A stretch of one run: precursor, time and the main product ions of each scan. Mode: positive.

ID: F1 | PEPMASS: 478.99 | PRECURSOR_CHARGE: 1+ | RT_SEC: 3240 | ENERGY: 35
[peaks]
(437.98,100)
(438.97,16)
(455.64,7)

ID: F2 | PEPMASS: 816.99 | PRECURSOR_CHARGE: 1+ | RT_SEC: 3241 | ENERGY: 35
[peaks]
(242.06,6)
(344.17,10)
(345.90,17)
(347.95,9)
(437.98,41)
(438.93,9)
(439.96,100)
(441.15,22)
(441.98,38)
(534.00,16)

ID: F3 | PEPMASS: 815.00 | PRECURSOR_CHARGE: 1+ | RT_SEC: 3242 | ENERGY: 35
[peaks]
(242.03,11)
(343.92,18)
(345.93,18)
(437.95,88)
(438.91,16)
(439.93,100)
(440.97,10)
(442.03,21)
(531.96,10)
(533.93,17)

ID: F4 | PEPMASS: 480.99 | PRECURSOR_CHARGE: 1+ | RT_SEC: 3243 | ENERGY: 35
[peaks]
(437.99,57)
(439.25,20)
(439.99,100)
(440.98,16)
(455.58,5)
(456.80,2)
(457.56,9)

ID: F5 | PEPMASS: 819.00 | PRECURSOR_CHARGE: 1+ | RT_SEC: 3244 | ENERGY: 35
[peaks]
(346.13,16)
(348.11,12)
(438.09,19)
(440.06,100)
(441.08,17)
(441.99,84)
(442.99,10)
(443.99,9)
(533.92,14)
(535.92,12)

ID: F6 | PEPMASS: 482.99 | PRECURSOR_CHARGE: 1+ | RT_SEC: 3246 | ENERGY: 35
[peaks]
(440.01,71)
(441.03,34)
(441.97,100)
(442.99,15)
(457.53,6)
(458.62,5)
(459.54,6)

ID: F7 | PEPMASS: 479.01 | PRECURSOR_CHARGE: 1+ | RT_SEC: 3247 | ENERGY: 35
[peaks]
(438.03,100)
(438.96,16)
(455.62,8)

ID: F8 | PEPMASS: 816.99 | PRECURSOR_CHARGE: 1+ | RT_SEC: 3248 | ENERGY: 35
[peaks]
(346.15,12)
(347.84,8)
(438.01,37)
(439.05,10)
(439.98,100)
(441.33,19)
(442.05,47)
(457.20,9)
(533.92,14)
(619.17,8)

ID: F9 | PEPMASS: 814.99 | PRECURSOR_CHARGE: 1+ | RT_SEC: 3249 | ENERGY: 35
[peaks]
(242.08,8)
(343.97,15)
(346.08,17)
(438.00,93)
(439.00,14)
(439.98,100)
(441.00,10)
(442.05,18)
(531.93,12)
(533.97,14)

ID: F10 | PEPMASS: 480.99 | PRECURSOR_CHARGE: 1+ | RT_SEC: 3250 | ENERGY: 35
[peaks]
(438.01,15)
(439.03,13)
(440.01,100)
(441.03,18)
(456.88,4)
(457.63,8)

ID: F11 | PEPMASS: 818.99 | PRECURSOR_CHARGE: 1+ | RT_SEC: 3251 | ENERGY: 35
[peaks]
(345.98,19)
(348.01,13)
(437.95,22)
(439.99,100)
(441.00,18)
(442.00,85)
(442.98,12)
(443.99,12)
(533.94,15)
(536.00,10)

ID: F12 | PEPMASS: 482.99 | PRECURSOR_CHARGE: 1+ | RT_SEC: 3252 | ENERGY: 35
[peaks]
(440.07,100)
(441.06,17)
(441.98,54)
(442.98,8)
(457.54,9)
(458.71,2)
(459.52,5)

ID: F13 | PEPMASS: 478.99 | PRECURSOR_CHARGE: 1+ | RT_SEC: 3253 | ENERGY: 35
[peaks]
(437.92,100)
(438.96,16)
(455.53,8)

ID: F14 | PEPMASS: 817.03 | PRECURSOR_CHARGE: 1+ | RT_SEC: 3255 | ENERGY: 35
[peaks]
(242.20,8)
(344.05,10)
(346.00,13)
(437.96,41)
(439.11,10)
(440.01,100)
(441.03,12)
(441.97,47)
(531.99,9)
(533.88,17)

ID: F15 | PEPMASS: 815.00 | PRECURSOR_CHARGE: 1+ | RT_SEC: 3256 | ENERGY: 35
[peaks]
(242.21,11)
(343.98,16)
(346.05,12)
(437.98,100)
(438.99,17)
(440.01,92)
(441.04,15)
(441.97,12)
(531.94,16)
(533.99,13)

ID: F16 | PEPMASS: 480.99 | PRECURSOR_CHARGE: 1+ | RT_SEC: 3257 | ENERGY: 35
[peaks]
(437.96,5)
(439.04,13)
(440.02,100)
(441.08,17)
(456.53,3)
(457.58,9)

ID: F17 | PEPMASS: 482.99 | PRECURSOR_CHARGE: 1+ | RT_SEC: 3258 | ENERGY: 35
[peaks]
(440.01,44)
(441.01,36)
(441.99,100)
(443.05,20)
(457.63,3)
(458.62,5)
(459.52,8)

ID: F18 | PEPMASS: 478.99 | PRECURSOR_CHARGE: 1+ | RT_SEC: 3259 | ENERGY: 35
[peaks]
(437.91,100)
(438.95,17)
(455.48,8)

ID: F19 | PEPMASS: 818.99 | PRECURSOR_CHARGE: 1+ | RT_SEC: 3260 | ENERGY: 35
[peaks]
(346.09,18)
(348.10,12)
(437.93,20)
(439.93,100)
(441.02,18)
(442.00,80)
(442.98,14)
(444.09,14)
(533.97,14)
(535.97,11)

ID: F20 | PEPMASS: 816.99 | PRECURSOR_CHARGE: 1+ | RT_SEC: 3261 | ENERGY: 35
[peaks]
(242.17,7)
(344.00,10)
(346.05,15)
(438.02,49)
(439.24,13)
(440.03,100)
(440.99,17)
(441.99,34)
(531.98,7)
(534.03,13)

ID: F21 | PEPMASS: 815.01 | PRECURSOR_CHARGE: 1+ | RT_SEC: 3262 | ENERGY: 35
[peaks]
(343.99,15)
(346.13,12)
(437.95,85)
(439.02,15)
(440.03,100)
(440.94,12)
(441.96,17)
(455.52,8)
(531.96,14)
(534.06,13)

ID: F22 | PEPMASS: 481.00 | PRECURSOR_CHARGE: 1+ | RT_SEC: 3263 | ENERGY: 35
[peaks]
(438.00,38)
(439.25,22)
(439.99,100)
(441.06,19)
(455.62,3)
(456.71,3)
(457.52,10)

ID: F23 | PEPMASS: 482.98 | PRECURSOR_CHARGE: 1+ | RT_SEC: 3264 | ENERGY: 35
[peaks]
(439.96,100)
(440.96,25)
(441.91,75)
(442.90,13)
(457.51,10)
(458.87,4)
(459.70,5)

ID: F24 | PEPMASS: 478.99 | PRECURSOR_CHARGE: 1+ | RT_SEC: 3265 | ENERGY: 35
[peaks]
(437.99,100)
(438.98,15)
(455.44,10)

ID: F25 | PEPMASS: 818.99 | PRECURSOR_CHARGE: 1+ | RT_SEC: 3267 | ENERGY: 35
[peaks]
(346.05,18)
(348.03,12)
(437.96,19)
(440.03,100)
(441.01,19)
(441.99,85)
(442.99,13)
(443.96,13)
(534.01,12)
(535.95,13)

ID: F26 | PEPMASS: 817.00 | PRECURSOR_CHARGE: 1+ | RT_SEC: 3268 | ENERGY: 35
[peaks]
(343.95,11)
(345.99,21)
(437.87,47)
(439.10,12)
(440.01,100)
(440.96,22)
(441.94,59)
(457.33,15)
(533.97,15)
(536.07,11)

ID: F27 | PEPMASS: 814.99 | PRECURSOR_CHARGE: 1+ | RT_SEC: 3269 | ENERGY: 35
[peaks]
(242.10,10)
(344.01,16)
(346.03,16)
(437.92,100)
(438.96,14)
(439.98,95)
(440.97,15)
(442.05,17)
(531.99,20)
(534.00,12)

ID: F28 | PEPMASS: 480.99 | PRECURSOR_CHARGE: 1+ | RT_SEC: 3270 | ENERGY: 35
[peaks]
(437.98,7)
(438.99,12)
(439.96,100)
(441.01,15)
(456.65,2)
(457.48,11)

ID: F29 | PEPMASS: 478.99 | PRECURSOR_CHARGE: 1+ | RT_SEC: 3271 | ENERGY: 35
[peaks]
(437.96,100)
(439.11,16)
(455.42,9)

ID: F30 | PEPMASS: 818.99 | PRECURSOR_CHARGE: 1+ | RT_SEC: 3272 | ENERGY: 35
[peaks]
(345.93,18)
(348.08,15)
(438.10,14)
(439.98,100)
(440.96,16)
(441.89,83)
(442.92,11)
(444.08,14)
(533.92,14)
(535.95,14)

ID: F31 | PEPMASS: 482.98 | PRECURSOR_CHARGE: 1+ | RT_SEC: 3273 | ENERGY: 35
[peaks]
(439.95,53)
(440.97,32)
(441.91,100)
(442.94,17)
(457.63,6)
(458.64,3)
(459.54,10)

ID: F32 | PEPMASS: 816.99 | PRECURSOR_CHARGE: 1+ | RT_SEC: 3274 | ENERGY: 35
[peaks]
(242.19,7)
(343.98,11)
(346.04,17)
(347.99,7)
(437.97,47)
(439.22,17)
(440.02,100)
(440.96,16)
(441.96,38)
(534.09,11)

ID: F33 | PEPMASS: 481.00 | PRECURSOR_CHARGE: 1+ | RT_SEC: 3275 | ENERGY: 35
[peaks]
(438.04,47)
(439.17,17)
(440.01,100)
(440.94,18)
(455.61,4)
(456.78,2)
(457.59,9)

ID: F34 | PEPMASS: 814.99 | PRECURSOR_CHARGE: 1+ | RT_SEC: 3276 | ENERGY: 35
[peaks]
(242.02,10)
(344.03,10)
(345.94,14)
(437.99,74)
(438.97,14)
(439.96,100)
(440.97,10)
(441.91,21)
(531.96,10)
(533.98,14)

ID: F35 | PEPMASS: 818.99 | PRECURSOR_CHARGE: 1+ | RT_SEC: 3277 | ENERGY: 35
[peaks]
(345.95,16)
(347.99,13)
(437.95,20)
(439.92,100)
(440.95,17)
(441.97,83)
(443.01,13)
(443.98,11)
(533.90,15)
(535.99,11)

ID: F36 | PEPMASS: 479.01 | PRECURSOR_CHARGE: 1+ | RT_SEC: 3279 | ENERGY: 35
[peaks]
(437.94,100)
(438.93,17)
(455.55,8)

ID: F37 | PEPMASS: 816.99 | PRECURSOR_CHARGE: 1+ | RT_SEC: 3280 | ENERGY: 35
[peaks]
(242.17,8)
(344.02,9)
(346.04,15)
(438.03,46)
(439.20,12)
(440.01,100)
(441.05,15)
(441.98,29)
(531.94,7)
(533.99,14)

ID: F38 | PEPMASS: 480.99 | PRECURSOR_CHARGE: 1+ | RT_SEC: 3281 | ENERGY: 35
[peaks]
(437.97,12)
(439.19,17)
(440.01,100)
(441.10,14)
(456.64,2)
(457.51,9)

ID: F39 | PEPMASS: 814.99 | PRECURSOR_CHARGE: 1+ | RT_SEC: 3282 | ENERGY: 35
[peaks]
(242.04,10)
(344.05,17)
(345.99,15)
(437.93,100)
(438.94,16)
(439.96,96)
(441.00,11)
(441.96,16)
(531.93,16)
(533.96,14)

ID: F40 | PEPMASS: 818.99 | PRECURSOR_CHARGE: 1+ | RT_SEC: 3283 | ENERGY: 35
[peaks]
(346.15,15)
(348.18,10)
(438.20,18)
(440.18,100)
(441.29,22)
(442.05,72)
(442.98,11)
(444.00,9)
(533.93,14)
(536.01,11)

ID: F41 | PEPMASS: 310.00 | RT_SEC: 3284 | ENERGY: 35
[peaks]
(202.01,15)
(204.06,22)
(244.06,36)
(245.08,22)
(246.08,65)
(247.04,16)
(267.98,69)
(281.21,19)
(282.02,100)
(283.02,13)

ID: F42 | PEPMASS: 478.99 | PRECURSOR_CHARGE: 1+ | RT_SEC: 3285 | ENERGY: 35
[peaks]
(437.98,100)
(438.98,15)
(454.95,2)
(455.60,8)

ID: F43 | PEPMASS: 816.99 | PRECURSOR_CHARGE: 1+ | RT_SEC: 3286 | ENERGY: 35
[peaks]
(242.16,10)
(343.97,8)
(345.98,21)
(437.97,43)
(438.92,7)
(439.98,100)
(440.98,17)
(441.96,47)
(531.98,8)
(534.09,13)

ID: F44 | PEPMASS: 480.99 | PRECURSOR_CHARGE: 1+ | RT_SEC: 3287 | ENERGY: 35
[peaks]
(437.92,17)
(438.98,13)
(439.93,100)
(440.97,18)
(456.84,3)
(457.60,9)

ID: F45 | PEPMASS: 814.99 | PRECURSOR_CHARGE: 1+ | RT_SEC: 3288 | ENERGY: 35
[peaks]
(242.00,11)
(343.88,16)
(346.04,13)
(437.91,69)
(439.82,100)
(440.76,12)
(442.06,17)
(457.74,6)
(531.96,12)
(533.95,16)

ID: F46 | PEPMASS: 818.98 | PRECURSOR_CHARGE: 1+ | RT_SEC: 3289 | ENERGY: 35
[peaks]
(346.16,16)
(348.11,12)
(438.12,18)
(440.04,100)
(441.05,19)
(441.98,80)
(442.99,12)
(443.98,9)
(533.90,15)
(535.93,10)

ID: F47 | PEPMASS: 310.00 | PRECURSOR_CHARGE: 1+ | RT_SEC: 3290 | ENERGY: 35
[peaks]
(201.99,26)
(203.98,23)
(244.04,63)
(245.04,28)
(246.05,72)
(247.02,20)
(267.95,65)
(280.09,34)
(281.31,21)
(282.05,100)

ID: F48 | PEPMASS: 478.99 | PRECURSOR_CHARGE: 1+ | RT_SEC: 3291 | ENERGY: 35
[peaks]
(438.00,100)
(438.97,15)
(455.66,8)

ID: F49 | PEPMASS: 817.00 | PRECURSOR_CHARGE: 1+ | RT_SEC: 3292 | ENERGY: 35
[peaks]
(242.26,6)
(344.05,10)
(346.15,14)
(438.09,47)
(439.06,8)
(440.04,100)
(440.98,15)
(441.97,26)
(531.99,6)
(533.99,12)

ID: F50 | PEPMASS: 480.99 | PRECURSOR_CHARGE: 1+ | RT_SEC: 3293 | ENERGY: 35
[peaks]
(437.97,11)
(438.97,13)
(439.95,100)
(440.98,18)
(456.72,3)
(457.54,8)

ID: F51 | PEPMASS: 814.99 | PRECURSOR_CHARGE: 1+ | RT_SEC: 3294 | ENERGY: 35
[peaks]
(242.23,7)
(344.13,15)
(346.16,9)
(438.09,100)
(439.06,15)
(440.00,69)
(441.01,9)
(531.98,13)
(533.99,9)
(617.10,5)

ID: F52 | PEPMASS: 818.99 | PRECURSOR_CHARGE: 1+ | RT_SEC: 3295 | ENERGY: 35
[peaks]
(345.92,18)
(348.04,13)
(438.02,18)
(439.94,100)
(440.92,17)
(441.93,87)
(442.92,14)
(443.97,12)
(533.84,16)
(535.91,14)

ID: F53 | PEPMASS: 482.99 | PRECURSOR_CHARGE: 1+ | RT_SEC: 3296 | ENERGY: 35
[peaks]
(440.04,100)
(441.03,19)
(441.94,58)
(442.92,8)
(457.04,2)
(457.68,7)
(458.72,2)
(459.61,4)

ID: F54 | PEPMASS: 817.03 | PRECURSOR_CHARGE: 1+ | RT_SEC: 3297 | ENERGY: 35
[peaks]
(343.88,10)
(346.03,16)
(348.15,8)
(437.94,46)
(439.19,18)
(440.01,100)
(441.00,18)
(441.93,53)
(534.04,20)
(535.91,8)

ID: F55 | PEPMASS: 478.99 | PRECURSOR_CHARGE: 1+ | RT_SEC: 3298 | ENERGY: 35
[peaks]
(437.98,100)
(438.97,15)
(455.72,8)

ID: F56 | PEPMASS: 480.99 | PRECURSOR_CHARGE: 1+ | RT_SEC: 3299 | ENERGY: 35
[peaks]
(437.98,2)
(438.96,12)
(439.94,100)
(441.02,15)
(456.89,3)
(457.59,5)
(458.44,2)

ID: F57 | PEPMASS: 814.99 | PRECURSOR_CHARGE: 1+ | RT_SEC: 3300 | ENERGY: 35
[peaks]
(242.20,8)
(344.13,15)
(346.11,10)
(438.09,100)
(439.07,14)
(440.02,68)
(440.97,9)
(531.96,13)
(534.00,9)
(617.08,6)

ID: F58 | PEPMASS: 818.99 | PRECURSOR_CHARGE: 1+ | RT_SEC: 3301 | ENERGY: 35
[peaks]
(345.97,15)
(348.09,13)
(438.00,20)
(439.95,100)
(441.06,26)
(441.97,82)
(443.04,14)
(444.06,16)
(534.00,10)
(536.00,12)

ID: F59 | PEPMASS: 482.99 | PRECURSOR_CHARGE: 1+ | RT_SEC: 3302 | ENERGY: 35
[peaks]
(440.01,23)
(441.02,37)
(442.00,100)
(443.04,19)
(457.77,3)
(458.64,3)
(459.48,8)

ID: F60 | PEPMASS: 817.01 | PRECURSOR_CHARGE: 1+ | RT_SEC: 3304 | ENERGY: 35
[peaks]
(242.07,7)
(344.02,9)
(346.03,17)
(438.02,48)
(439.30,15)
(439.99,100)
(440.98,14)
(441.92,35)
(457.51,7)
(533.94,14)

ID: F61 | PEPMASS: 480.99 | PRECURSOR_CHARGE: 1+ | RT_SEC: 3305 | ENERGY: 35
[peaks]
(437.96,11)
(438.95,12)
(439.94,100)
(440.93,19)
(456.98,5)
(457.69,7)

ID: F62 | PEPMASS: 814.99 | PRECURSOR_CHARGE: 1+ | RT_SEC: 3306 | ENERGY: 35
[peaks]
(242.02,10)
(343.94,16)
(346.05,16)
(437.96,97)
(438.93,15)
(439.96,100)
(440.95,11)
(442.00,16)
(531.95,13)
(533.98,14)

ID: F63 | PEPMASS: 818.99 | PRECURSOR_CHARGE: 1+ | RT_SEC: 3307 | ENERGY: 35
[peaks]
(346.06,19)
(348.00,15)
(438.01,22)
(439.91,99)
(440.98,21)
(441.98,100)
(442.99,13)
(444.08,11)
(533.94,15)
(535.95,14)

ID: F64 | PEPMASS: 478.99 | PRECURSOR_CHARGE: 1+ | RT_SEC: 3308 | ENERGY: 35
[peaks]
(438.07,100)
(438.94,9)
(454.90,2)
(455.60,7)

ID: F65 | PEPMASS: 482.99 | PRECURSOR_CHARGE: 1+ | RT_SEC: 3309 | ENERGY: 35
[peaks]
(440.08,100)
(441.06,20)
(441.96,68)
(442.94,11)
(457.51,9)
(458.90,3)
(459.64,5)

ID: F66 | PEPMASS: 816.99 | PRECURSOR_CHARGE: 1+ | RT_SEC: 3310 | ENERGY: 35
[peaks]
(242.03,9)
(343.94,11)
(345.98,17)
(437.91,44)
(439.17,14)
(439.92,100)
(441.03,17)
(441.98,48)
(531.95,8)
(533.93,16)

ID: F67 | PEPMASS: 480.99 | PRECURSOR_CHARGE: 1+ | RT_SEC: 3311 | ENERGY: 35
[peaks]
(438.04,17)
(439.09,15)
(439.93,100)
(440.92,17)
(456.70,3)
(457.60,9)

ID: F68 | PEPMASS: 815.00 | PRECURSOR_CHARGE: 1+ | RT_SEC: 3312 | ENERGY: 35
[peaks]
(242.09,8)
(344.05,16)
(345.96,14)
(437.93,91)
(438.96,15)
(439.95,100)
(441.05,11)
(442.05,19)
(531.96,12)
(534.00,16)

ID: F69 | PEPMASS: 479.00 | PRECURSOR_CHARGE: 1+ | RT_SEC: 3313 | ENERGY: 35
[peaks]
(437.93,100)
(438.94,16)
(455.51,10)

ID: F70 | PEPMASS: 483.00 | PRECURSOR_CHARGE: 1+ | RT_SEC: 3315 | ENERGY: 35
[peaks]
(439.96,43)
(440.96,36)
(441.91,100)
(442.91,18)
(457.68,5)
(458.72,3)
(459.61,10)

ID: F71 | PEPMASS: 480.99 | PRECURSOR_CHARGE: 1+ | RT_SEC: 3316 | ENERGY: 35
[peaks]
(437.86,4)
(438.98,10)
(439.98,100)
(441.02,18)
(456.74,3)
(457.54,7)

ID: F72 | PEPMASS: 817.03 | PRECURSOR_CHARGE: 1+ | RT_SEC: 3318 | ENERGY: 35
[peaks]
(242.05,7)
(343.90,11)
(346.00,14)
(437.92,44)
(439.13,13)
(439.96,100)
(441.13,21)
(441.98,38)
(457.55,6)
(533.85,18)

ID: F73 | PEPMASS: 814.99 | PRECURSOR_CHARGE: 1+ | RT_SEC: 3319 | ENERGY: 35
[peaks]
(242.20,8)
(344.07,18)
(346.14,10)
(438.08,100)
(439.07,16)
(440.04,68)
(440.99,10)
(455.58,6)
(531.96,14)
(534.02,9)

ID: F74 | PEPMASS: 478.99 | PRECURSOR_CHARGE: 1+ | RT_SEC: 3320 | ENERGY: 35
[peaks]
(437.99,100)
(438.98,16)
(455.52,10)

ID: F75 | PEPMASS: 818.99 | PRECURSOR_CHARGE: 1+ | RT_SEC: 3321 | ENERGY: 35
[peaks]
(346.02,16)
(348.01,18)
(438.05,15)
(440.01,100)
(441.17,35)
(441.95,88)
(443.04,16)
(443.99,14)
(533.92,15)
(536.07,11)

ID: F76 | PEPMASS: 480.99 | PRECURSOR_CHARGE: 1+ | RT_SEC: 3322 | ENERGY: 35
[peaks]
(437.97,15)
(438.92,13)
(439.92,100)
(441.02,18)
(457.55,8)

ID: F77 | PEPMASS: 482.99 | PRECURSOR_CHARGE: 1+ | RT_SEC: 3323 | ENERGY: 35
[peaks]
(439.95,100)
(441.00,27)
(441.97,81)
(442.99,12)
(457.54,8)
(458.59,3)
(459.59,7)

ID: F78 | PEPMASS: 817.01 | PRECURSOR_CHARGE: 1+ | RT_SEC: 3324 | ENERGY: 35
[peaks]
(242.12,11)
(345.99,16)
(437.97,45)
(439.30,20)
(439.97,100)
(440.96,23)
(442.01,59)
(444.05,11)
(534.00,14)
(536.03,13)

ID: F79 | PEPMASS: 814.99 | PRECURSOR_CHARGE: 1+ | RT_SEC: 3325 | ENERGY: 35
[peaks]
(242.09,9)
(343.89,19)
(346.08,18)
(437.99,100)
(438.97,15)
(439.91,94)
(440.95,10)
(442.05,17)
(531.89,15)
(533.95,14)

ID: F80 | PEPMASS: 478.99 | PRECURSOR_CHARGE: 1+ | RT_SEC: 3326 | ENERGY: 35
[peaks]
(437.97,100)
(438.98,16)
(455.50,9)

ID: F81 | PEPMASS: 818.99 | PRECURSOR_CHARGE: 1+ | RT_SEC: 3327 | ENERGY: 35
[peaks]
(345.96,17)
(348.11,14)
(437.95,21)
(440.00,100)
(440.98,22)
(442.00,99)
(443.04,14)
(443.98,14)
(533.97,12)
(536.07,13)

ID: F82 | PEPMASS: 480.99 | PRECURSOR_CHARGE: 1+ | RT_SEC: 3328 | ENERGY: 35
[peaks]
(438.00,5)
(438.97,12)
(439.93,100)
(441.03,17)
(456.60,2)
(457.52,8)

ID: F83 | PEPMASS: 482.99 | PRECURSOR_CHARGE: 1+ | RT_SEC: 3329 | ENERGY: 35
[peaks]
(439.98,55)
(441.10,42)
(441.99,100)
(443.05,18)
(457.11,3)
(457.76,3)
(458.49,4)
(459.49,10)

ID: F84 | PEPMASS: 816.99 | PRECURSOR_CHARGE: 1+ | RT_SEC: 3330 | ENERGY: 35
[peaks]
(242.12,7)
(344.06,10)
(346.01,15)
(437.90,41)
(438.96,9)
(439.93,100)
(441.08,17)
(441.98,39)
(533.98,16)
(535.99,7)

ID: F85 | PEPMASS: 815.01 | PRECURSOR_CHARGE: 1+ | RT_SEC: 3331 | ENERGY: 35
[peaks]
(242.11,7)
(343.93,18)
(346.01,11)
(437.97,70)
(438.97,11)
(440.05,100)
(441.05,12)
(441.98,25)
(531.90,13)
(533.95,10)

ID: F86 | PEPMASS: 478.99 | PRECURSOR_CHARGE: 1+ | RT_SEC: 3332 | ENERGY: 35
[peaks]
(437.98,100)
(439.04,18)
(455.58,9)

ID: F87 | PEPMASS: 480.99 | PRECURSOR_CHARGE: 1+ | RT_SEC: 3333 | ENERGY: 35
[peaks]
(438.02,14)
(438.99,12)
(439.98,100)
(441.10,15)
(457.43,12)

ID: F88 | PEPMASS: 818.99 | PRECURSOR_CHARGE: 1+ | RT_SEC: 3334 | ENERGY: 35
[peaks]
(343.94,9)
(345.98,19)
(437.94,19)
(439.99,100)
(441.14,23)
(442.01,87)
(442.96,16)
(443.94,15)
(534.02,17)
(535.96,16)

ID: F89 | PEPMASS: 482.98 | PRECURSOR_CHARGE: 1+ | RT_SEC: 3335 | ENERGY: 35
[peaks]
(439.95,75)
(440.92,32)
(441.90,100)
(442.95,14)
(456.96,2)
(457.68,6)
(458.71,4)
(459.60,9)

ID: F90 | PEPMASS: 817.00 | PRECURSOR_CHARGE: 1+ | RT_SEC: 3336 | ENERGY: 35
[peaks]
(242.21,6)
(343.97,10)
(346.03,15)
(438.05,44)
(438.99,9)
(439.99,100)
(440.97,17)
(441.94,30)
(531.92,6)
(533.95,13)

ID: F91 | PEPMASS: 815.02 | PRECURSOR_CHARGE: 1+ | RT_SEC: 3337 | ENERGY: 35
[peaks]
(242.12,13)
(343.92,13)
(346.12,15)
(437.96,87)
(438.97,14)
(439.99,100)
(441.01,12)
(442.03,18)
(531.97,11)
(534.04,13)

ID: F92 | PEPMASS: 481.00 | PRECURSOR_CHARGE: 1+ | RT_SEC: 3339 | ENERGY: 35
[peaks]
(438.04,5)
(439.02,13)
(440.01,100)
(441.06,17)
(456.86,2)
(457.52,9)

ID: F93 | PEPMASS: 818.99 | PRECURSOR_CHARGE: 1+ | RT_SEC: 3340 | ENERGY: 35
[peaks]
(345.98,18)
(348.02,12)
(438.01,20)
(440.02,100)
(440.99,19)
(442.00,86)
(443.01,13)
(443.96,12)
(533.91,16)
(535.96,11)

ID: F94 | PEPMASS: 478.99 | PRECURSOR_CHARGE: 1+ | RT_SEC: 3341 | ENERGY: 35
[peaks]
(437.95,100)
(438.98,15)
(455.52,9)

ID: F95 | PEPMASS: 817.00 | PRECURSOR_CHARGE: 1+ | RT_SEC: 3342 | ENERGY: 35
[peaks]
(344.04,9)
(346.02,17)
(437.98,44)
(439.08,11)
(439.96,100)
(440.95,15)
(441.96,39)
(533.95,14)
(536.07,5)
(618.93,8)

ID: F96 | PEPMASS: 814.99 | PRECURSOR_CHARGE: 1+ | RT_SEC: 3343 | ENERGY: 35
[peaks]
(242.04,11)
(343.98,18)
(346.04,15)
(437.96,96)
(439.00,18)
(439.97,100)
(440.94,10)
(441.97,15)
(531.90,14)
(534.09,15)

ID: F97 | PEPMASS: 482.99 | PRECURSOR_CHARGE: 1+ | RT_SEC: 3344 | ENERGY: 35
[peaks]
(439.99,85)
(441.01,36)
(441.96,100)
(443.00,18)
(457.54,7)
(458.46,3)
(459.43,12)

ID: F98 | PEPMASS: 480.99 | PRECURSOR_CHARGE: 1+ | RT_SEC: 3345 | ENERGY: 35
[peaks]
(438.05,18)
(439.01,14)
(440.01,100)
(440.96,18)
(455.57,2)
(456.54,2)
(457.50,9)

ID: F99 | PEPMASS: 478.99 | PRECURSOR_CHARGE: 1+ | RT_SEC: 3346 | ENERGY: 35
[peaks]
(437.95,100)
(438.97,16)
(454.96,2)
(455.68,9)

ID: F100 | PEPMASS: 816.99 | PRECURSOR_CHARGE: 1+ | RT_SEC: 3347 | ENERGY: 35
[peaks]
(244.04,12)
(343.86,9)
(346.02,13)
(437.94,26)
(439.02,18)
(440.09,100)
(441.16,17)
(442.01,26)
(531.94,13)
(535.74,10)

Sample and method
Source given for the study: Lotus japonicus
Instrument: LTQ-FT (Thermo Fisher Scientific)
This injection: tissue: flower; ecotype: MG-20; organism: Lotus japonicus
Data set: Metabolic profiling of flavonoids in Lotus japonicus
